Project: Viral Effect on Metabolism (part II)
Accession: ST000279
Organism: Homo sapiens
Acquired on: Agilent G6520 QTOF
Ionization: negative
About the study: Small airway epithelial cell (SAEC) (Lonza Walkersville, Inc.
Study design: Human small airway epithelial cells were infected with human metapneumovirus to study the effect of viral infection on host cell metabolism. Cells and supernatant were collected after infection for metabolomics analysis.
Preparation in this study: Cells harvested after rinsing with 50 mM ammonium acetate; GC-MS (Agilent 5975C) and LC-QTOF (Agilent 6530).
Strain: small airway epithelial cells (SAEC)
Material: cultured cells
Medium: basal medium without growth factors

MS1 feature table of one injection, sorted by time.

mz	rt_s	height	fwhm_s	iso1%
529.288	751	1.9e3	43	-
502.255	751	1.7e3	14	-
661.369	751	1.5e3	111	-
583.343	751	1.4e3	14	-
418.252	751	1.4e3	20	-
419.230	751	1.1e3	12	-
274.053	752	2.5e3	108	-
232.919	752	1.6e3	29	-
289.075	752	1.6e3	26	-
231.980	752	1.3e3	38	-
201.026	753	3.5e3	40	-
209.069	753	2.6e3	187	-
663.357	753	1.9e3	59	-
446.242	753	1.6e3	12	-
192.902	753	1.5e3	50	-
462.274	753	1.5e3	13	-
460.309	753	1.1e3	9	-
636.358	753	1.1e3	36	-
155.946	753	1.1e3	41	-
515.293	754	3.0e3	110	-
490.284	754	1.6e3	33	-
225.080	755	1.5e3	55	-
394.973	755	1.2e3	41	-
280.983	756	2.1e3	65	-
474.261	756	1.4e3	49	-
516.289	756	1.3e3	36	-
662.373	756	1.2e3	19	-
273.031	757	2.2e3	9	-
472.253	757	1.9e3	85	-
475.300	757	1.8e3	35	-
174.957	757	1.5e3	13	-
261.126	757	1.4e3	123	-
194.057	757	1.1e3	33	-
388.132	758	1.7e3	36	-
530.303	758	1.3e3	43	-
517.284	760	2.3e3	101	-
254.878	760	1.4e3	14	-
238.897	760	1.1e3	11	-
132.937	761	3.7e3	82	-
180.992	761	2.0e3	39	-
501.268	761	1.4e3	34	-
248.048	761	1.3e3	6	-
460.289	761	1.2e3	9	-
664.350	761	1.1e3	46	-
470.255	762	2.9e3	113	-
262.878	762	1.1e3	23	-
326.851	763	2.9e3	27	-
635.358	763	2.1e3	104	-
365.231	763	1.7e3	26	40
502.250	763	1.5e3	38	-
275.104	763	1.5e3	122	-
545.285	763	1.2e3	18	-
358.799	763	1.1e3	26	-
263.038	764	2.3e3	26	-
134.971	764	1.3e3	39	-
273.021	764	1.1e3	25	-
462.279	765	1.6e3	22	-
347.210	765	1.5e3	18	-
334.144	765	1.5e3	44	-
529.282	765	1.5e3	26	-
201.029	765	1.2e3	10	-
277.054	765	1.1e3	11	-
236.862	766	3.2e3	29	-
276.854	766	2.1e3	30	-
310.877	766	1.6e3	22	-
271.015	766	1.5e3	13	-
511.298	766	1.5e3	7	-
382.818	766	1.1e3	25	-
61.989	767	1.6e3	43	-
450.310	768	1.3e3	19	-
665.335	768	1.1e3	44	-
514.299	769	3.0e3	69	-
304.170	769	1.9e3	116	-
261.129	769	1.6e3	8	-
609.358	769	1.6e3	18	-
565.324	769	1.2e3	28	-
448.266	770	2.0e3	104	-
414.253	770	1.7e3	138	-
511.307	770	1.6e3	10	-
351.095	770	1.3e3	63	-
355.037	770	1.1e3	9	-
417.270	771	2.0e3	65	-
206.913	771	1.7e3	28	-
364.237	771	1.3e3	45	-
477.312	771	1.1e3	5	-
260.880	772	3.1e3	27	-
607.383	772	3.0e3	143	-
174.059	772	2.3e3	131	-
342.825	772	2.3e3	26	-
244.905	773	2.3e3	30	-
591.334	773	1.8e3	127	-
391.247	773	1.7e3	43	-
662.370	773	1.4e3	27	-
592.330	773	1.2e3	50	-
154.915	774	3.8e3	24	-
291.101	774	1.9e3	43	-
275.103	774	1.6e3	8	-
474.270	774	1.5e3	25	-
271.081	774	1.3e3	14	-
318.148	774	1.2e3	51	-
